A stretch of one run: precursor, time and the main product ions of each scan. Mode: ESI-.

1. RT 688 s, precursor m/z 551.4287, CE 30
[59.013   173 / 61.987   121 / 99.097   74 / 155.007   69 / 181.232   72 / 210.780   999 / 435.242   92 / 500.145   78 / 521.527   89]

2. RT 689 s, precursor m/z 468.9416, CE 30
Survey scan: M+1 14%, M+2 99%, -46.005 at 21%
[59.013   999 / 61.982   451 / 104.940   474 / 105.100   521 / 219.176   413 / 419.079   422 / 424.424   952 / 453.377   639]

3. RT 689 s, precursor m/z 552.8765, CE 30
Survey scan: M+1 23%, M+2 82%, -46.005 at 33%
[52.973   564 / 91.021   999 / 162.028   727 / 289.229   549 / 342.770   627 / 397.692   658 / 492.097   690 / 543.008   599 / 549.490   566]

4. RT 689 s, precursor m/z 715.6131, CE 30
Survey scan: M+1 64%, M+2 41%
[53.957   71 / 85.897   80 / 87.005   91 / 113.908   88 / 211.026   999 / 230.894   90 / 245.311   80 / 334.937   86 / 520.908   85]

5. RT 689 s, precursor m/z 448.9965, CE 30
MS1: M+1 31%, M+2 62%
[161.961   352 / 175.160   287 / 184.112   300 / 211.002   501 / 211.022   999 / 349.254   309]

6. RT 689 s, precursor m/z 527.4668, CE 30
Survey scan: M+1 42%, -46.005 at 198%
[69.038   57 / 91.021   67 / 93.017   519 / 210.751   248 / 210.763   351 / 210.770   65 / 237.963   46 / 257.099   46 / 282.754   61 / 373.984   49 / 380.992   64 / 381.019   50 / 498.365   48 / 507.462   112 / 527.466   999]

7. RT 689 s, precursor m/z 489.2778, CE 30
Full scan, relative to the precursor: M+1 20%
[54.063   87 / 62.000   71 / 123.904   72 / 129.030   79 / 188.788   73 / 199.138   69 / 260.910   72 / 283.111   999 / 348.052   72 / 392.876   71]

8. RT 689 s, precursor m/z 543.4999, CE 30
[77.074   852 / 88.973   860 / 94.953   786 / 161.158   791 / 195.227   852 / 205.965   813 / 213.128   999 / 523.453   900]

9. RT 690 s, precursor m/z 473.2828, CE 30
[132.104   18 / 172.107   19 / 177.860   21 / 210.802   143 / 210.815   77 / 249.760   19 / 325.160   19 / 329.237   21 / 473.283   999]

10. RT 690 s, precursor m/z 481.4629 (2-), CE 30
[87.357   32 / 109.899   32 / 125.938   30 / 172.842   37 / 210.977   317 / 210.989   85 / 241.966   38 / 301.449   38 / 302.604   119 / 409.310   113 / 451.452   243 / 481.462   999 / 708.521   50 / 735.051   36]

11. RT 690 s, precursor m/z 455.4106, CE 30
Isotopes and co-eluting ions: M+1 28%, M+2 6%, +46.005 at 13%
[57.077   51 / 76.107   65 / 85.028   91 / 102.922   50 / 103.039   61 / 111.858   53 / 162.060   52 / 270.086   51 / 312.247   53 / 346.801   49 / 400.668   50 / 455.411   999]

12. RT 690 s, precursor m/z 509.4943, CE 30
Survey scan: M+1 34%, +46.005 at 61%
[59.013   999 / 64.089   105 / 91.021   119 / 189.886   117 / 197.109   117 / 270.243   128 / 410.457   119 / 448.028   109 / 479.483   289 / 484.405   115 / 504.614   121 / 509.493   567]

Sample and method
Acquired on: Thermo Q Exactive HF-X Orbitrap
Study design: Lipidomics of plasma lipoprotein fractions separated by size exclusion chromatography from transgenic mice carrying human PNPLA3 I148M or wild-type PNPLA3. The aim is to compare triglyceride abundance across VLDL fractions to assess VLDL secretion differences.
Run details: run type: pooled QC; method: reversed phase C30, polarity switching; material: Blood (plasma); chromatography: Reversed phase; Thermo Accucore C30 (150 x 2.1 mm, 2.6 µm); sec fraction: QC Pool
Title: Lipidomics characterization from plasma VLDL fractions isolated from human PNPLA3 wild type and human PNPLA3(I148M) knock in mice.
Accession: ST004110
